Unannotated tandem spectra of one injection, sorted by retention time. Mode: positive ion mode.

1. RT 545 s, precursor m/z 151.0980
<Mz>67.030 68.050 69.045 83.061 109.077 110.072 111.080 124.087 134.071 151.098</Mz>
<i>8.27 11.65 9.88 9.05 15.98 47.80 67.92 17.79 12.21 100.00</i>

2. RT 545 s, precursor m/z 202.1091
<Mz>79.030 93.045 120.056 121.064 134.072 161.082 162.088 175.098 179.093 202.109</Mz>
<i>4.91 6.25 17.04 4.46 5.63 100.00 4.57 2.75 6.02 16.82</i>

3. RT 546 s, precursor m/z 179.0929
<Mz>56.014 95.061 97.040 97.076 110.072 136.087 137.082 138.102 162.103 179.093</Mz>
<i>51.66 28.05 33.96 7.07 11.02 12.13 100.00 11.51 9.13 20.91</i>

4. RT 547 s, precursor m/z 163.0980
<Mz>54.035 81.045 95.061 113.964 121.064 121.076 122.072 123.080 136.087 163.098</Mz>
<i>85.84 64.40 12.48 16.65 6.90 6.11 95.17 6.56 49.29 100.00</i>

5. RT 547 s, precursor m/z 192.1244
<Mz>109.076 110.072 124.087 134.071 149.082 150.102 151.098 152.106 175.098 192.124</Mz>
<i>38.94 45.83 18.60 25.00 69.29 36.40 45.04 20.13 42.68 100.00</i>

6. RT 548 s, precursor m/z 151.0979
<Mz>67.030 68.050 69.045 83.061 109.076 110.072 111.079 124.087 134.071 151.098</Mz>
<i>8.83 11.48 11.20 9.39 17.61 53.22 68.99 17.71 13.18 100.00</i>

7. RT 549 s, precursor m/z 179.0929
<Mz>56.014 95.061 97.040 97.076 110.072 136.087 137.082 138.102 162.102 179.093</Mz>
<i>46.95 30.00 27.51 7.15 10.11 18.55 100.00 12.66 10.41 19.79</i>

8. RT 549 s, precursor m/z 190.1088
<Mz>80.050 107.061 108.056 122.071 148.087 149.082 150.090 163.098 173.082 190.108</Mz>
<i>26.66 47.14 18.60 26.81 73.05 100.00 32.37 23.56 22.68 66.31</i>

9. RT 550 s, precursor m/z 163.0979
<Mz>54.035 81.045 95.061 113.964 121.064 121.076 122.071 123.080 136.087 163.098</Mz>
<i>88.13 65.33 12.98 16.91 7.31 6.98 98.49 6.61 52.64 100.00</i>

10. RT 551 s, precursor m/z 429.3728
<Mz>57.071 71.086 85.102 95.086 149.096 163.112 165.091 177.091 191.106 205.122</Mz>
<i>18.49 15.30 7.70 7.43 9.94 15.72 100.00 12.51 11.75 11.44</i>

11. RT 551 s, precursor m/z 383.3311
<Mz>81.070 95.086 109.101 121.101 135.117 163.148 175.148 201.164 271.242 383.331</Mz>
<i>100.00 67.04 44.24 78.08 43.24 84.23 45.17 44.14 58.50 62.94</i>

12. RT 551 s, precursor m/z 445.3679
<Mz>57.071 69.070 71.086 81.070 83.086 95.086 97.102 137.060 139.075 165.091</Mz>
<i>84.28 100.00 54.49 56.69 76.71 55.13 54.49 43.75 65.58 74.07</i>

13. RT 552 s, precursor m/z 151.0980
<Mz>67.030 68.050 69.045 83.061 109.077 110.072 111.080 124.087 134.071 151.098</Mz>
<i>6.15 8.00 7.35 7.97 12.07 45.04 82.62 17.05 10.56 100.00</i>

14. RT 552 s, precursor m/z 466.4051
<Mz>70.066 95.086 98.061 107.086 109.101 121.101 135.117 391.337 448.394 466.405</Mz>
<i>53.66 30.52 33.84 24.61 19.80 24.23 18.27 22.20 61.96 100.00</i>

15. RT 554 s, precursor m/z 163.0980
<Mz>54.035 81.045 95.061 113.964 121.064 121.076 122.072 123.080 136.087 163.098</Mz>
<i>73.88 53.96 11.82 7.92 6.06 6.87 86.33 8.20 47.75 100.00</i>

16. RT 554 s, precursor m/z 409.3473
<Mz>55.055 57.071 69.071 71.086 81.070 83.086 95.086 97.102 109.102 121.065</Mz>
<i>23.91 18.37 29.25 7.48 14.28 100.00 8.36 11.26 6.74 30.86</i>

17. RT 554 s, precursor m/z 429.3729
<Mz>57.071 71.086 95.086 149.096 163.112 164.083 165.091 177.091 191.107 205.123</Mz>
<i>16.32 14.58 7.74 9.60 12.96 7.55 100.00 11.29 12.18 14.14</i>

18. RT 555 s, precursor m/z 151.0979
<Mz>67.030 68.050 69.045 83.061 109.076 110.072 111.079 124.087 134.071 151.098</Mz>
<i>7.50 9.23 8.56 8.61 14.86 47.17 75.15 15.94 13.06 100.00</i>

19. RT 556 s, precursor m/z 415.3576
<Mz>57.071 71.086 85.102 149.096 150.068 151.075 163.075 177.091 191.106 205.122</Mz>
<i>16.02 12.18 6.77 12.17 6.65 100.00 7.39 19.19 16.05 5.26</i>

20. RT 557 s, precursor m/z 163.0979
<Mz>54.035 81.045 95.061 113.964 121.064 121.076 122.072 136.087 146.071 163.098</Mz>
<i>85.01 64.70 13.00 20.04 7.81 6.94 98.00 56.30 5.52 100.00</i>

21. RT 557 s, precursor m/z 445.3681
<Mz>57.071 69.071 71.086 83.050 83.086 95.086 97.102 139.075 165.091 171.117</Mz>
<i>100.00 94.53 63.09 51.42 82.67 51.22 55.62 65.72 80.76 59.42</i>

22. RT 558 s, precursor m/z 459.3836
<Mz>57.071 69.070 71.086 83.086 95.086 149.096 165.091 177.091 193.086 203.107</Mz>
<i>14.82 14.71 4.65 10.44 4.59 4.27 100.00 4.68 21.80 15.06</i>

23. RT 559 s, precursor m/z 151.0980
<Mz>67.030 68.050 69.045 83.061 109.077 110.072 111.079 124.087 134.071 151.098</Mz>
<i>10.08 11.02 11.65 9.58 14.67 53.32 72.61 18.23 14.36 100.00</i>

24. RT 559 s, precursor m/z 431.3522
<Mz>55.055 57.071 69.070 71.086 83.086 85.102 97.102 151.075 165.091 167.070</Mz>
<i>16.70 56.74 59.81 48.05 47.61 27.83 34.79 16.70 29.52 100.00</i>

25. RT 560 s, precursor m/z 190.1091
<Mz>67.030 80.050 107.061 108.056 122.072 148.087 149.082 150.090 163.098 190.109</Mz>
<i>22.52 30.62 48.24 20.10 26.42 83.79 100.00 36.69 22.84 66.21</i>

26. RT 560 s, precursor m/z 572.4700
<Mz>89.060 216.991 265.026 315.371 418.935 434.987 480.553</Mz>
<i>99.15 77.42 77.82 71.49 80.21 75.27 100.00</i>

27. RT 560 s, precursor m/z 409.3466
<Mz>57.071 69.071 81.071 83.086 95.086 109.102 121.065 135.117 147.081 173.096</Mz>
<i>18.15 31.62 28.39 54.88 35.79 20.79 56.88 20.67 100.00 28.98</i>

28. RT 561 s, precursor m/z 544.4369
<Mz>95.086 107.086 109.102 121.101 123.117 135.117 149.133 177.164 189.163 203.180</Mz>
<i>100.00 69.09 83.69 77.44 44.90 96.68 60.89 56.45 46.00 66.65</i>

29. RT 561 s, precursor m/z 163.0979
<Mz>54.035 81.045 95.061 113.964 121.064 121.076 122.072 123.080 136.087 163.098</Mz>
<i>80.52 63.53 11.98 18.13 6.50 6.20 97.36 7.30 50.05 100.00</i>

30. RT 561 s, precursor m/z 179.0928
<Mz>56.014 95.061 97.040 97.076 110.072 136.087 137.082 138.103 162.102 179.093</Mz>
<i>67.77 28.22 37.65 6.81 11.33 20.50 100.00 14.16 11.83 23.18</i>

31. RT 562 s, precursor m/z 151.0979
<Mz>67.030 68.050 69.045 83.061 109.076 110.072 111.079 124.087 134.071 151.098</Mz>
<i>8.43 11.99 9.47 8.94 15.89 50.73 78.12 17.68 11.32 100.00</i>

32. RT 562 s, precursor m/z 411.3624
<Mz>69.070 81.070 83.050 83.086 95.086 97.065 97.101 109.065 109.101 123.080</Mz>
<i>26.03 18.69 10.60 27.08 20.03 100.00 12.37 86.82 16.38 10.52</i>

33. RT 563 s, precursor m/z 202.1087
<Mz>79.030 93.045 120.056 121.064 134.071 161.082 162.090 175.098 179.093 202.109</Mz>
<i>4.59 5.95 17.77 5.16 5.24 100.00 5.00 4.49 5.22 18.86</i>

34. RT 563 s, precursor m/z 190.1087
<Mz>67.030 80.050 107.061 108.056 122.071 148.087 149.082 150.090 163.098 190.108</Mz>
<i>24.77 33.13 62.21 23.35 21.77 84.62 100.00 34.50 29.79 70.75</i>

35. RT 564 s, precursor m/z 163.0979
<Mz>54.035 81.045 95.061 97.076 113.964 121.076 122.071 123.080 136.087 163.098</Mz>
<i>82.81 65.23 13.34 6.00 21.56 7.33 99.32 6.60 55.96 100.00</i>

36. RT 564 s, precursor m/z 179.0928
<Mz>56.014 95.061 97.040 97.076 110.072 136.087 137.082 138.102 162.102 179.093</Mz>
<i>63.09 33.47 34.50 7.68 11.68 18.70 100.00 14.99 11.40 21.67</i>

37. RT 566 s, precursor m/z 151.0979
<Mz>67.030 68.050 69.045 83.061 109.076 110.072 111.079 124.087 134.071 151.098</Mz>
<i>9.12 11.06 9.97 9.22 15.56 48.32 78.22 15.98 11.80 100.00</i>

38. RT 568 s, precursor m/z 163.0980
<Mz>54.035 81.045 95.061 113.964 121.064 121.076 122.071 123.080 136.087 163.098</Mz>
<i>88.38 69.34 12.16 20.39 8.58 6.76 90.62 7.69 51.27 100.00</i>

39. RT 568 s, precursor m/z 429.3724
<Mz>57.071 64.020 71.086 85.102 149.096 163.112 165.091 177.091 191.107 205.123</Mz>
<i>18.70 10.59 15.42 7.99 10.86 15.38 100.00 12.99 13.65 12.62</i>

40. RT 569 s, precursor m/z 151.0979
<Mz>67.030 68.050 69.045 83.061 109.076 110.072 111.079 124.087 134.071 151.098</Mz>
<i>8.32 11.06 10.06 8.59 14.70 47.83 75.83 16.42 13.20 100.00</i>

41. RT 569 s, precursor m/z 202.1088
<Mz>79.030 93.045 120.056 121.064 134.071 161.082 162.089 175.098 179.093 202.109</Mz>
<i>4.83 6.23 16.39 4.73 5.00 100.00 5.54 4.53 6.55 20.15</i>

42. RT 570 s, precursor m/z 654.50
<Mz>81.070 83.086 89.060 93.070 119.086 311.294 312.298 369.224 509.385 654.499</Mz>
<i>0.99 0.78 4.50 0.88 0.77 34.15 3.23 1.26 1.06 100.00</i>

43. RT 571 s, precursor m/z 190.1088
<Mz>66.034 80.050 107.061 108.056 148.087 149.082 150.090 163.098 173.083 190.108</Mz>
<i>20.89 30.76 53.42 22.27 85.50 100.00 32.20 25.05 21.70 59.72</i>

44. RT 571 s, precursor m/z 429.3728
<Mz>57.071 71.086 85.102 95.086 149.096 163.112 165.091 177.091 191.107 205.122</Mz>
<i>21.31 16.26 8.81 6.92 11.30 18.41 100.00 12.08 14.28 13.77</i>

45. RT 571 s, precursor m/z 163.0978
<Mz>54.035 81.045 95.061 113.964 121.064 121.076 122.071 123.080 136.087 163.098</Mz>
<i>83.74 60.79 12.71 20.39 8.47 6.52 95.31 6.95 52.39 100.00</i>

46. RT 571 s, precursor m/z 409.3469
<Mz>55.055 57.071 69.070 71.086 81.070 83.086 95.086 97.102 107.049 409.346</Mz>
<i>18.32 14.58 31.32 8.78 75.20 98.39 14.06 12.92 13.88 100.00</i>

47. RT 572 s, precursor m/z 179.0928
<Mz>56.014 68.050 95.061 97.040 110.072 136.087 137.082 138.102 162.102 179.093</Mz>
<i>59.42 7.45 31.81 33.79 12.70 18.03 100.00 12.74 9.91 23.27</i>

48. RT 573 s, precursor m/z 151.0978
<Mz>67.030 68.050 69.045 83.061 109.076 110.072 111.079 124.087 134.071 151.098</Mz>
<i>8.62 10.46 9.14 7.88 15.03 51.46 75.39 16.74 12.57 100.00</i>

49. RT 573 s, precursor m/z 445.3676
<Mz>57.071 69.071 71.086 81.070 83.086 95.086 97.102 137.060 139.075 151.075</Mz>
<i>100.00 97.12 60.74 44.87 75.73 44.29 51.51 78.32 80.37 41.16</i>

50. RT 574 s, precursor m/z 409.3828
<Mz>64.069 81.070 83.086 95.086 109.102 123.117 135.117 137.132 141.055 149.133</Mz>
<i>26.42 67.14 30.59 100.00 40.01 33.74 24.15 83.98 36.01 23.39</i>

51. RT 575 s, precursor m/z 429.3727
<Mz>57.071 71.086 85.102 149.096 163.112 164.083 165.091 177.091 191.107 205.123</Mz>
<i>20.35 16.15 8.23 12.20 17.80 7.17 100.00 13.83 16.14 13.82</i>

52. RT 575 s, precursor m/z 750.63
<Mz>58.066 81.070 465.357 750.632</Mz>
<i>1.00 0.67 0.97 100.00</i>

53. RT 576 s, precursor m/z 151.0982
<Mz>67.030 68.050 69.045 83.061 109.077 110.072 111.080 124.087 134.071 151.098</Mz>
<i>8.79 10.21 8.80 9.25 15.60 53.61 81.54 16.41 12.51 100.00</i>

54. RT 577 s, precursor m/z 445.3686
<Mz>57.071 69.070 71.086 81.070 83.086 95.086 97.102 111.117 137.060 139.075</Mz>
<i>64.94 79.64 49.46 45.56 63.09 43.29 44.68 27.37 37.57 100.00</i>

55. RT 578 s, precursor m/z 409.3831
<Mz>81.070 83.086 95.086 107.086 109.101 121.101 123.117 135.117 137.132 149.133</Mz>
<i>64.26 21.58 100.00 24.02 67.92 30.08 40.43 33.64 53.42 24.30</i>

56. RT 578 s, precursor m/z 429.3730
<Mz>57.071 71.086 85.102 149.096 163.112 164.083 165.091 177.091 191.107 205.122</Mz>
<i>16.76 11.78 7.19 9.55 14.43 10.34 100.00 12.16 12.67 13.04</i>

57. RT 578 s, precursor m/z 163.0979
<Mz>54.035 72.938 81.045 95.061 113.964 121.064 122.071 123.080 136.087 163.098</Mz>
<i>92.92 7.32 66.41 13.13 30.00 7.58 100.00 7.17 58.94 99.85</i>

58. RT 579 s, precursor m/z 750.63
<Mz>58.066 465.355 750.632</Mz>
<i>1.68 1.63 100.00</i>

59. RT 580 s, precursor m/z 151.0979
<Mz>67.030 68.050 69.045 83.061 109.076 110.072 111.079 124.087 134.071 151.098</Mz>
<i>9.11 10.40 10.13 9.58 15.09 47.73 79.54 17.30 13.49 100.00</i>

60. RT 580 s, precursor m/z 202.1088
<Mz>79.030 93.045 95.061 120.056 121.064 134.071 161.082 162.089 179.093 202.109</Mz>
<i>5.22 6.77 3.08 16.19 4.55 5.07 100.00 6.05 5.80 16.58</i>

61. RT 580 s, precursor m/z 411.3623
<Mz>55.055 57.071 69.070 81.070 83.086 95.086 97.065 109.065 135.117 411.362</Mz>
<i>27.25 27.44 49.58 55.71 100.00 37.96 51.22 32.57 26.83 75.83</i>

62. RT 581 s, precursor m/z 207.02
<Mz>95.061 110.071 115.964 124.087 133.975 137.082 148.087 165.077 165.113 179.093</Mz>
<i>6.32 4.67 100.00 4.61 18.59 24.21 4.95 4.91 6.54 5.45</i>

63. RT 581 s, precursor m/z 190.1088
<Mz>80.050 107.061 108.056 122.071 148.087 149.082 150.089 163.098 173.082 190.108</Mz>
<i>37.82 56.69 23.75 22.78 74.66 100.00 41.46 24.78 24.77 79.35</i>

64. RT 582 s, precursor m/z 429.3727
<Mz>57.071 71.086 85.102 149.096 163.112 164.083 165.091 177.091 191.107 205.122</Mz>
<i>19.49 12.00 7.49 10.21 16.69 9.61 100.00 11.94 11.93 13.64</i>

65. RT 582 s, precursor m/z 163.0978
<Mz>54.035 72.938 81.045 95.061 113.964 121.064 121.076 122.072 136.087 163.098</Mz>
<i>80.71 6.50 58.40 12.18 21.70 6.61 6.58 97.46 53.91 100.00</i>

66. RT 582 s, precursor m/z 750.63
<Mz>58.066 69.071 81.070 85.077 95.086 119.086 121.101 465.356 750.635</Mz>
<i>0.55 0.57 1.00 0.64 0.75 0.62 0.55 1.61 100.00</i>

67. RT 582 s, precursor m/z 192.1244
<Mz>109.076 110.072 112.087 134.071 149.082 150.102 151.098 152.105 175.098 192.124</Mz>
<i>41.92 50.63 19.93 22.42 44.63 37.96 45.63 20.96 41.72 100.00</i>

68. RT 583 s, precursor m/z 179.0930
<Mz>56.014 95.061 97.040 110.072 136.087 137.082 138.103 161.082 162.103 179.093</Mz>
<i>65.48 27.93 36.25 13.57 20.25 100.00 15.55 7.97 12.81 23.12</i>

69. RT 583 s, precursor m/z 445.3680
<Mz>55.055 57.071 69.071 71.086 81.071 83.086 95.086 97.102 121.101 139.076</Mz>
<i>35.50 68.90 98.24 54.10 65.97 69.53 56.40 52.05 34.40 100.00</i>

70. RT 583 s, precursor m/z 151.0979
<Mz>67.030 68.050 69.045 83.061 109.076 110.072 111.079 124.087 134.071 151.098</Mz>
<i>6.35 9.03 8.63 8.11 13.45 49.73 87.74 14.69 11.66 100.00</i>

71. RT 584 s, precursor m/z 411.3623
<Mz>55.055 57.071 69.071 71.086 81.071 83.086 97.065 97.102 109.065 411.362</Mz>
<i>23.47 12.78 34.86 8.71 11.87 100.00 43.48 11.18 33.89 8.42</i>

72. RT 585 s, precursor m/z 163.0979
<Mz>54.035 81.045 95.061 113.964 121.064 121.076 122.072 123.080 136.087 163.098</Mz>
<i>83.20 58.79 13.94 25.37 7.12 6.53 93.36 6.86 50.88 100.00</i>

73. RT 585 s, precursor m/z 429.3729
<Mz>57.071 71.086 149.096 163.112 164.083 165.091 166.094 177.091 191.107 205.123</Mz>
<i>13.68 8.81 7.56 11.16 17.16 100.00 8.86 9.26 8.76 12.78</i>

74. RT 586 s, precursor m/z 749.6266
<Mz>56.040 58.066 87.092 93.070 105.023 169.791 241.241 359.251 749.622</Mz>
<i>0.72 1.35 1.35 0.99 0.67 0.70 0.70 0.74 100.00</i>

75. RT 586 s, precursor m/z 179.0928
<Mz>56.014 68.050 95.061 97.040 110.072 136.087 137.082 138.103 162.103 179.093</Mz>
<i>64.79 8.54 27.59 37.06 12.96 21.47 100.00 12.67 9.94 23.89</i>

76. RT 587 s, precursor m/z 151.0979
<Mz>67.030 68.050 69.045 83.061 109.076 110.072 111.079 124.087 134.071 151.098</Mz>
<i>9.02 9.45 11.47 7.89 15.39 50.05 76.56 17.37 11.57 100.00</i>

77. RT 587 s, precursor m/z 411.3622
<Mz>55.055 57.071 69.070 71.086 81.070 83.086 97.065 97.102 109.065 411.362</Mz>
<i>27.66 14.90 34.67 9.92 16.76 100.00 45.80 12.49 38.16 12.57</i>

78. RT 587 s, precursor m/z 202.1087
<Mz>63.940 79.030 93.045 120.056 121.064 134.071 161.082 162.088 179.093 202.108</Mz>
<i>4.99 5.36 6.03 16.71 4.60 4.54 100.00 4.58 4.78 16.41</i>

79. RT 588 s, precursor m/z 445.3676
<Mz>57.071 69.070 71.086 81.070 83.086 85.102 95.086 97.102 139.075 165.091</Mz>
<i>56.13 74.01 44.38 47.43 49.94 27.36 43.68 45.35 100.00 29.06</i>

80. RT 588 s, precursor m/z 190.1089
<Mz>80.050 107.061 108.056 122.071 148.087 149.082 150.090 163.098 173.082 190.108</Mz>
<i>30.98 48.85 24.69 23.71 65.67 100.00 39.14 22.09 20.85 65.14</i>

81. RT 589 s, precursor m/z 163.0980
<Mz>54.035 72.938 81.045 95.061 113.964 121.064 121.076 122.072 136.087 163.098</Mz>
<i>94.38 6.77 65.19 12.72 22.02 7.47 6.16 98.49 53.66 100.00</i>

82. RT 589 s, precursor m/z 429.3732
<Mz>57.071 71.086 85.102 149.096 163.112 164.083 165.091 177.091 191.107 205.123</Mz>
<i>17.64 12.89 6.50 8.14 12.83 11.21 100.00 13.02 11.13 12.76</i>

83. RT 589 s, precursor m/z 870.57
<Mz>459.218 460.225 461.232 492.253 519.239 531.240 532.245 533.255 592.268 593.276</Mz>
<i>17.97 7.80 3.60 4.42 10.65 8.38 5.33 100.00 35.11 92.19</i>

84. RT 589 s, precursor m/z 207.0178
<Mz>95.061 112.087 115.964 124.087 133.975 137.082 148.087 165.077 165.114 179.093</Mz>
<i>4.71 3.82 100.00 3.27 18.79 20.85 4.97 3.40 4.60 4.37</i>

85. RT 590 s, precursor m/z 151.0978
<Mz>67.030 68.050 69.045 83.061 109.077 110.072 111.079 124.087 134.071 151.098</Mz>
<i>7.60 11.34 9.97 8.25 15.17 49.90 80.66 16.87 11.30 100.00</i>

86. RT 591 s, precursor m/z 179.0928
<Mz>56.014 95.061 97.040 97.076 110.072 136.087 137.082 138.102 162.103 179.093</Mz>
<i>59.91 31.13 34.25 8.49 11.40 20.42 100.00 13.99 11.61 20.70</i>

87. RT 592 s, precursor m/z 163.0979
<Mz>54.035 81.045 95.061 113.964 121.064 121.076 122.071 123.080 136.087 163.098</Mz>
<i>70.85 54.59 11.90 21.80 5.82 5.82 84.33 6.69 46.39 100.00</i>

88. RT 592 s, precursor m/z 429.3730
<Mz>57.071 71.086 85.102 149.096 163.112 165.091 177.091 191.107 205.122 311.295</Mz>
<i>20.98 14.93 9.85 9.89 16.42 100.00 12.60 12.57 12.79 8.28</i>

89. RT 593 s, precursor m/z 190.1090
<Mz>67.030 80.050 107.061 108.056 148.087 149.082 150.090 163.098 173.082 190.108</Mz>
<i>20.78 25.66 49.15 21.39 74.46 100.00 37.50 21.50 21.61 63.23</i>

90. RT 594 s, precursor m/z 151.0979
<Mz>67.030 68.050 69.045 83.061 109.076 110.072 111.079 124.087 134.071 151.098</Mz>
<i>9.14 10.22 8.63 6.88 14.95 49.46 80.86 16.32 11.18 100.00</i>

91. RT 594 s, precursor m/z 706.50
<Mz>57.071 327.076 383.141 439.203 440.206 495.266 496.269 551.328 552.333</Mz>
<i>5.82 1.31 12.57 51.03 5.59 100.00 12.88 11.58 2.20</i>

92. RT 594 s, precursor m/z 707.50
<Mz>57.071 383.140 384.144 439.203 440.207 495.266 496.269 497.273 551.328 552.332</Mz>
<i>6.77 15.37 4.48 55.81 18.60 100.00 41.58 3.00 10.23 5.32</i>

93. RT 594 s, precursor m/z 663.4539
<Mz>57.071 327.077 383.140 384.144 439.203 440.207 495.266 496.269 551.328 647.423</Mz>
<i>14.60 9.21 46.48 3.74 100.00 11.68 91.06 12.10 3.01 1.58</i>

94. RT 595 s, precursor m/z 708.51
<Mz>57.071 383.140 384.144 439.203 440.206 495.266 496.269 497.272 551.328 552.331</Mz>
<i>8.23 16.04 8.32 58.15 35.72 100.00 70.56 15.33 11.38 9.40</i>

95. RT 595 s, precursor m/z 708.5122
<Mz>57.071 383.141 439.203 440.207 441.210 495.266 496.269 497.272 551.329 552.333</Mz>
<i>9.53 16.65 58.40 35.06 11.36 100.00 70.07 25.95 10.97 9.09</i>

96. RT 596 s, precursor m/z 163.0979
<Mz>54.035 72.938 81.045 95.061 113.964 121.064 122.071 123.080 136.087 163.098</Mz>
<i>89.94 6.77 70.21 12.62 26.20 6.88 99.95 7.68 50.34 100.00</i>

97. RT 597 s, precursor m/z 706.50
<Mz>57.071 383.141 439.204 440.206 495.266 496.270 551.328 706.511</Mz>
<i>5.71 12.93 51.56 5.81 100.00 12.83 10.44 1.62</i>

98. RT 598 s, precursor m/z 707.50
<Mz>57.071 383.141 384.144 439.203 440.207 495.266 496.269 497.272 551.328 552.333</Mz>
<i>6.12 14.89 3.88 54.83 17.27 100.00 37.62 3.28 9.78 4.27</i>

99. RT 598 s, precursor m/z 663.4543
<Mz>57.071 307.110 327.078 383.141 384.143 439.203 440.207 495.266 496.270 551.327</Mz>
<i>14.04 1.62 8.96 42.80 3.23 100.00 10.36 93.70 12.38 3.57</i>

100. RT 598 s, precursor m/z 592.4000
<Mz>289.137 306.163 308.161 423.207 424.209 479.271 480.272 535.335 536.335 592.398</Mz>
<i>16.79 17.05 15.73 47.06 19.15 68.90 34.10 52.38 27.73 100.00</i>

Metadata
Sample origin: Euphorbiaceae
Mass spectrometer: Q-Exactive Plus
Preparation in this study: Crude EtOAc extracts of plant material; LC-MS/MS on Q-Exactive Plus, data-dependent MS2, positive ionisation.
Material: plant crude extract
Setting: New Caledonia
Extract: ethyl acetate
Method: Q-Exactive Plus, ddMS2, positive mode
Study: New Caledonian Euphorbiaceae part2
Accession: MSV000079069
